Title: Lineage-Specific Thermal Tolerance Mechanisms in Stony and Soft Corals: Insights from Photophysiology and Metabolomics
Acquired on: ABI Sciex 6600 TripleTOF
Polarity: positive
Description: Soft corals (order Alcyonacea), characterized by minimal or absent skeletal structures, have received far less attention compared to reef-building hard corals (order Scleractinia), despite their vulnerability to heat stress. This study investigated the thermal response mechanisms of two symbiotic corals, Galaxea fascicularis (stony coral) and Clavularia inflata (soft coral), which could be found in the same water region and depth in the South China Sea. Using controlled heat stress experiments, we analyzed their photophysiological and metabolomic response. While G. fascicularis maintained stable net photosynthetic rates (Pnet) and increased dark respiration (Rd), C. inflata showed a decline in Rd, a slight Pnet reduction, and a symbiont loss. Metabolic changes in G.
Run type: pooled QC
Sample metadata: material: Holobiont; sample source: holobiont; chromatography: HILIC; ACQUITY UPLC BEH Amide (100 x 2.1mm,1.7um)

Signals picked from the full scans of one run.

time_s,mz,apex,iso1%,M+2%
173,579.307,1.0e6,-,-
174,348.287,3.8e6,-,-
174,398.327,1.5e6,-,-
174,737.576,1.5e6,-,-
174,642.436,1.5e6,-,-
174,514.410,1.3e6,-,-
175,386.326,4.1e6,-,-
175,221.096,4.1e6,-,-
175,560.359,2.4e6,-,-
175,642.531,2.0e6,45,89
175,628.515,1.6e6,-,-
175,291.118,1.2e6,-,-
175,299.201,4.5e6,22,-
175,531.375,2.7e6,36,-
175,370.161,2.6e6,-,-
175,122.097,2.3e6,-,-
176,297.185,1.3e7,24,-
176,520.363,1.1e7,35,-
176,500.395,8.3e6,30,-
176,105.070,6.0e6,-,-
176,315.196,5.1e6,-,-
176,382.281,2.3e6,-,-
176,414.187,1.6e6,-,-
176,241.154,1.3e6,-,-
176,275.124,1.1e6,-,-
176,674.365,1.0e6,-,-
176,273.108,9.8e5,-,-
177,180.102,8.0e6,-,-
177,86.060,5.3e6,-,-
177,372.311,4.2e6,-,-
177,158.118,4.0e6,-,-
177,356.279,3.1e6,-,-
177,231.098,1.6e6,-,-
177,251.066,1.0e6,-,-
177,174.124,7.6e6,-,-
177,498.379,7.3e6,36,-
177,329.134,6.1e6,13,-
177,338.050,1.8e6,-,-
177,141.139,1.3e6,-,-
177,482.348,1.2e6,-,-
